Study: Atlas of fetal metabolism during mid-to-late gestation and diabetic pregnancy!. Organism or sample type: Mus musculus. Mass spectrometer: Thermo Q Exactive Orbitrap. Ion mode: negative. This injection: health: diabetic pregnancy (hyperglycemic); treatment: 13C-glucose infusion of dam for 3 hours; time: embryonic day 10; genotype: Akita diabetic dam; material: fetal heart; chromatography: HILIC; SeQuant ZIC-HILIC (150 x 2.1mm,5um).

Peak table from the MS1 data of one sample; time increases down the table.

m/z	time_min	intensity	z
250.9753	7.07	4.6e4	-
409.9843	7.07	3.9e4	-
80.9734	7.07	3.4e4	-
128.8991	7.07	2.6e4	-
199.9688	7.07	2.6e4	-
117.0178	7.13	3.7e5	-
102.0181	7.13	2.6e5	-
214.9996	7.13	2.5e5	-
195.0220	7.13	2.2e5	-
215.0402	7.13	1.9e5	-
142.0494	7.13	1.7e5	-
221.0184	7.13	1.7e5	-
195.0572	7.13	1.5e5	-
362.1013	7.13	1.4e5	-
112.9840	7.13	1.4e5	-
98.9551	7.13	1.3e5	-
229.0820	7.13	1.3e5	-
319.2397	7.13	1.3e5	1
157.0239	7.13	1.2e5	-
193.0010	7.13	1.1e5	-
105.0178	7.13	9.4e4	-
100.9695	7.13	8.6e4	-
169.0274	7.13	8.5e4	-
439.0166	7.13	5.5e4	-
189.0755	7.19	5.1e5	-
203.0914	7.19	4.7e5	-
233.0293	7.19	4.7e5	-
96.9573	7.19	3.5e5	-
237.0605	7.19	3.0e5	-
330.0753	7.19	2.7e5	-
139.0133	7.19	2.6e5	-
318.0754	7.19	2.5e5	-
177.0391	7.19	2.4e5	-
96.9650	7.19	2.4e5	-
183.9616	7.19	2.4e5	-
225.0531	7.19	2.2e5	-
206.0083	7.19	2.0e5	-
190.5329	7.19	1.7e5	2
277.0500	7.19	1.6e5	-
198.0598	7.19	1.5e5	-
223.0854	7.19	1.5e5	-
96.9813	7.19	1.4e5	-
224.0554	7.19	1.3e5	-
247.0395	7.19	1.2e5	-
88.0025	7.19	1.2e5	-
96.9613	7.19	1.1e5	-
187.0962	7.19	1.0e5	-
347.0738	7.19	9.5e4	-
313.1340	7.19	7.3e4	-
200.0667	7.19	6.8e4	-
223.0239	7.19	6.6e4	-
169.0492	7.19	6.3e4	-
158.0809	7.19	6.0e4	-
112.9978	7.19	5.1e4	-
162.0182	7.19	4.8e4	-
205.0703	7.23	4.9e5	-
265.0016	7.23	4.6e5	-
138.0293	7.23	4.4e5	-
195.0187	7.23	3.0e5	-
130.0495	7.23	2.7e5	-
80.9153	7.23	2.6e5	-
78.9173	7.23	2.6e5	-
170.9955	7.23	2.3e5	-
162.8376	7.23	1.8e5	-
160.8405	7.23	1.6e5	-
215.0538	7.23	1.6e5	-
179.0336	7.23	1.4e5	-
134.8930	7.23	1.4e5	-
161.0077	7.23	1.3e5	-
181.0241	7.23	1.2e5	-
170.8318	7.23	1.2e5	-
215.1136	7.23	1.1e5	-
208.0236	7.23	1.1e5	-
171.0761	7.23	1.0e5	-
232.0816	7.23	9.9e4	-
232.0241	7.23	9.8e4	-
219.0863	7.23	8.9e4	-
194.0445	7.23	8.9e4	-
185.0441	7.23	8.4e4	-
231.0977	7.23	8.4e4	-
263.0751	7.23	7.6e4	-
404.1117	7.23	7.5e4	-
205.0244	7.23	6.8e4	-
168.8349	7.23	6.4e4	-
379.1442	7.23	5.4e4	-
144.0651	7.23	4.9e4	-
247.0814	7.23	4.7e4	-
136.8901	7.23	4.7e4	-
72.9916	7.23	4.6e4	-
214.0712	7.23	4.3e4	-
138.0181	7.28	3.0e5	-
124.0243	7.28	2.3e5	-
143.0335	7.28	2.1e5	-
373.1239	7.28	1.8e5	1
383.0984	7.28	1.5e5	-
144.0189	7.28	1.2e5	-
132.8663	7.28	1.0e5	-
320.0645	7.28	7.6e4	-
256.0946	7.28	7.2e4	-
440.0362	7.28	6.6e4	-
164.8347	7.28	6.5e4	-
112.0026	7.28	6.3e4	-
207.0034	7.28	5.7e4	-
234.0032	7.28	5.2e4	-
297.2425	7.28	4.8e4	-
134.8634	7.28	4.8e4	-
172.0965	7.28	2.9e4	-
197.8067	7.34	4.4e5	-
71.0124	7.34	3.3e5	-
195.8096	7.34	3.2e5	-
193.0128	7.34	3.0e5	-
199.8037	7.34	2.3e5	-
123.9952	7.34	2.2e5	-
374.0354	7.34	1.5e5	-
103.9974	7.34	1.3e5	-
278.2480	7.34	1.2e5	-
182.0445	7.34	1.0e5	-
999.1068	7.34	1.0e5	-
248.9783	7.34	7.6e4	-
222.0259	7.34	7.2e4	-
191.0086	7.34	6.9e4	-
248.0709	7.34	6.0e4	-
213.0392	7.34	4.8e4	-
128.0065	7.34	3.7e4	-
151.0386	7.34	3.5e4	-
147.0670	7.39	4.9e5	-
624.0640	7.39	4.6e5	1
91.0490	7.39	4.3e5	-
125.0029	7.39	4.1e5	-
749.0785	7.39	3.7e5	1
874.0923	7.39	2.6e5	1
163.9984	7.39	1.7e5	-
367.1033	7.39	1.7e5	-
630.1188	7.39	1.1e5	-
277.0238	7.39	9.7e4	-
755.1328	7.39	8.7e4	-
242.0508	7.39	8.6e4	-
368.1066	7.39	8.3e4	-
130.0858	7.39	8.1e4	-
235.1694	7.39	7.7e4	-
364.0909	7.39	7.7e4	-
370.1138	7.39	7.6e4	-
182.9700	7.39	6.6e4	-
880.1473	7.39	6.5e4	-
228.0803	7.39	5.8e4	-
72.0157	7.39	5.8e4	-
372.1281	7.39	5.2e4	-
113.0593	7.39	5.1e4	-
168.0041	7.39	5.0e4	-
144.0369	7.39	4.5e4	-
167.9958	7.39	4.4e4	-
241.2163	7.39	3.7e4	-
135.0648	7.39	3.6e4	-
269.2478	7.39	3.1e4	-
101.0229	7.44	4.8e5	-
113.0229	7.44	4.3e5	-
146.0232	7.44	3.3e5	-
118.0396	7.44	3.2e5	-
123.9684	7.44	3.1e5	-
123.9997	7.44	2.8e5	-
74.0224	7.44	1.9e5	-
180.0582	7.44	1.8e5	-
123.0470	7.44	1.7e5	-
181.0615	7.44	1.4e5	-
309.0866	7.44	1.4e5	-
505.1044	7.44	1.3e5	-
114.0263	7.44	1.2e5	-
102.0263	7.44	1.0e5	-
120.0366	7.44	9.3e4	-
195.0288	7.44	9.0e4	-
115.0298	7.44	8.6e4	-
350.0682	7.44	8.2e4	-
202.0710	7.44	7.7e4	-
646.0456	7.44	6.9e4	-
209.0442	7.44	6.5e4	-
136.0503	7.44	6.4e4	-
184.0715	7.44	6.0e4	-
312.0857	7.44	5.8e4	-
186.1122	7.44	5.7e4	-
309.1082	7.44	4.5e4	-
231.0500	7.44	4.4e4	-
771.0599	7.44	4.1e4	-
212.0091	7.44	3.9e4	-
361.0911	7.44	3.7e4	-
132.0366	7.44	3.6e4	-
190.0132	7.49	4.5e5	-
270.0758	7.49	4.1e5	-
173.0441	7.49	4.1e5	-
119.0335	7.49	3.8e5	-
170.0444	7.49	3.3e5	-
349.0647	7.49	2.1e5	-
105.0363	7.49	2.1e5	-
95.9746	7.49	2.0e5	-
209.0080	7.49	2.0e5	-
124.0134	7.49	1.8e5	-
540.0518	7.49	1.8e5	-
787.1142	7.49	1.8e5	1
145.0418	7.49	1.7e5	-
215.0086	7.49	1.7e5	-
167.0642	7.49	1.5e5	-
216.0292	7.49	1.5e5	-
351.0715	7.49	1.4e5	-
143.1063	7.49	1.4e5	-
270.0650	7.49	1.3e5	1
115.0749	7.49	1.2e5	-
182.0648	7.49	1.1e5	-
276.0846	7.49	9.4e4	-
596.0831	7.49	7.9e4	-
171.0186	7.49	7.9e4	-
411.0829	7.49	7.0e4	-
667.1168	7.49	5.7e4	-
112.0501	7.49	4.9e4	-
125.0340	7.49	4.5e4	-
181.0371	7.49	4.0e4	-
163.0509	7.49	3.8e4	-
103.0296	7.49	3.7e4	-
122.0436	7.49	3.6e4	-
205.1586	7.49	3.6e4	-
127.0498	7.54	4.0e5	1
328.1341	7.54	1.5e5	-
521.0316	7.54	1.3e5	-
146.0575	7.54	1.2e5	-
153.0178	7.54	9.3e4	-
912.1283	7.54	7.6e4	-
110.0068	7.54	7.3e4	-
396.0170	7.54	5.9e4	-
365.1365	7.54	5.5e4	-
95.0123	7.54	4.7e4	-
137.0342	7.54	4.5e4	-
366.1075	7.54	4.4e4	-
91.0385	7.54	4.1e4	-
95.0235	7.54	4.0e4	-
228.2040	7.54	3.9e4	-
331.1443	7.60	4.7e5	-
311.1086	7.60	4.2e5	1
113.0341	7.60	4.1e5	-
294.0949	7.60	3.5e5	-
335.0941	7.60	2.7e5	-
317.1286	7.60	2.7e5	-
327.1308	7.60	2.2e5	-
173.0343	7.60	1.9e5	-
255.0083	7.60	1.8e5	-
279.0762	7.60	1.7e5	-
114.0182	7.60	1.6e5	-
321.1292	7.60	1.4e5	-
292.0577	7.60	1.3e5	-
266.0873	7.60	1.0e5	-
291.0850	7.60	9.3e4	-
272.1075	7.60	8.9e4	-
314.1188	7.60	8.5e4	-
182.9540	7.60	7.6e4	-
771.1192	7.60	7.1e4	-
201.0394	7.60	6.7e4	-
111.0185	7.60	6.5e4	-
330.1408	7.60	6.4e4	-
329.1376	7.60	6.0e4	-
256.0599	7.60	5.2e4	-
157.0856	7.60	4.9e4	-
99.0436	7.60	4.5e4	-
466.1218	7.65	4.8e5	1
165.0421	7.65	3.2e5	-
164.9951	7.65	3.0e5	-
165.0112	7.65	2.2e5	-
165.0252	7.65	1.9e5	-
164.9616	7.65	1.7e5	-
221.0759	7.65	1.6e5	1
569.1848	7.65	1.4e5	-
257.1022	7.65	1.3e5	-
214.0133	7.65	1.1e5	-
164.9886	7.65	9.2e4	-
77.0378	7.65	8.3e4	-
343.0805	7.65	7.7e4	-
471.1035	7.65	7.0e4	-
167.0423	7.65	6.6e4	-
121.0235	7.65	5.2e4	-
121.0320	7.65	4.7e4	-
182.8970	7.65	4.6e4	-
340.1445	7.65	4.5e4	-
123.9006	7.65	4.4e4	-
356.1486	7.65	3.5e4	-
203.0192	7.65	3.3e4	-
184.9873	7.65	3.2e4	-
175.0598	7.70	2.9e5	-
193.0342	7.70	1.8e5	-
115.0385	7.70	1.5e5	-
165.0745	7.70	1.4e5	-
217.0818	7.70	1.3e5	-
411.0729	7.70	8.9e4	-
377.0845	7.70	7.8e4	-
196.0276	7.70	7.4e4	-
453.0718	7.70	6.8e4	-
297.9715	7.70	6.3e4	-
299.1184	7.70	6.1e4	-
417.0935	7.70	5.8e4	-
242.0087	7.70	3.2e4	-
153.0287	7.70	2.9e4	-
444.1708	7.75	2.4e5	-
264.1081	7.75	1.7e5	-
152.5331	7.75	1.3e5	-
233.0193	7.75	1.2e5	-
324.0926	7.75	1.2e5	-
328.0574	7.75	1.1e5	-
182.9353	7.75	1.0e5	-
284.9902	7.75	8.0e4	-
121.0134	7.75	8.0e4	-
210.0396	7.75	6.6e4	-
171.0286	7.75	6.2e4	-
236.0225	7.75	5.4e4	-
273.1337	7.75	5.2e4	-
293.0416	7.75	5.2e4	-
125.0230	7.75	2.8e4	-
150.0577	7.80	4.1e5	-
111.0073	7.80	3.8e5	-
291.0762	7.80	3.7e5	-
166.0166	7.80	3.5e5	-
173.0078	7.80	2.8e5	-
168.0231	7.80	2.0e5	-
307.1137	7.80	1.9e5	-
181.0241	7.80	1.4e5	-
203.0549	7.80	1.2e5	-
326.1080	7.80	1.2e5	-
488.1604	7.80	1.1e5	-
332.1286	7.80	1.0e5	-
327.1115	7.80	9.2e4	-
328.1150	7.80	9.0e4	-
218.0083	7.80	7.5e4	-
112.0106	7.80	7.3e4	-
209.0118	7.80	6.2e4	-
302.0982	7.80	5.8e4	-
284.0976	7.80	5.0e4	-
183.0031	7.80	4.6e4	-
189.0294	7.80	4.5e4	-
290.0621	7.80	4.3e4	-
148.0437	7.80	4.1e4	-
121.0440	7.80	3.9e4	-
302.0539	7.80	3.8e4	-
272.0880	7.80	3.7e4	-
224.0190	7.80	3.7e4	-
329.1206	7.80	3.5e4	-
113.0140	7.80	3.4e4	-
271.1180	7.80	2.7e4	-
180.0289	7.85	2.9e5	-
146.0651	7.85	2.5e5	-
146.0379	7.85	2.5e5	-
469.1245	7.85	1.3e5	1
95.9787	7.85	1.2e5	-
217.0130	7.85	1.2e5	-
144.0049	7.85	1.1e5	-
76.9686	7.85	1.0e5	-
136.0389	7.85	9.3e4	-
475.1447	7.85	9.0e4	-
489.1408	7.85	8.2e4	-
446.0735	7.85	7.0e4	-
155.0335	7.85	6.9e4	-
320.0098	7.85	5.8e4	-
357.1327	7.85	5.7e4	-
106.0405	7.85	5.5e4	-
329.0292	7.85	5.3e4	-
397.1131	7.85	5.0e4	-
212.0188	7.85	4.6e4	-
127.0385	7.85	4.4e4	-
225.9981	7.85	4.1e4	-
158.9921	7.85	3.7e4	-
257.0196	7.85	3.4e4	-
139.0385	7.85	2.7e4	-
152.0008	7.91	2.2e5	-
146.0503	7.91	2.0e5	-
204.0502	7.91	1.4e5	-
107.0439	7.91	1.1e5	-
293.0978	7.91	1.1e5	-
146.0365	7.91	1.1e5	-
302.0441	7.91	9.8e4	-
146.0321	7.91	8.7e4	-
317.0866	7.91	8.2e4	-
243.0614	7.91	5.9e4	-
240.0504	7.91	5.6e4	-
222.0033	7.91	5.4e4	-
190.0346	7.91	4.5e4	-
144.9740	7.91	4.3e4	-
105.0646	7.91	4.0e4	-
139.0056	7.91	3.4e4	-
221.0193	7.91	3.4e4	-
176.0269	7.91	2.4e4	-
122.9838	7.96	4.4e5	-
130.0405	7.96	3.5e5	-
129.0372	7.96	3.4e5	-
103.0579	7.96	3.2e5	-
258.0376	7.96	2.5e5	1
152.0103	7.96	2.4e5	-
168.0417	7.96	2.3e5	-
331.1174	7.96	2.2e5	1
104.0612	7.96	1.5e5	-
168.0264	7.96	1.4e5	-
315.0799	7.96	1.3e5	-
427.1235	7.96	1.3e5	-
183.0285	7.96	1.2e5	-
280.0348	7.96	1.1e5	-
228.0631	7.96	1.0e5	-
188.9612	7.96	9.4e4	-
96.9576	7.96	9.2e4	-
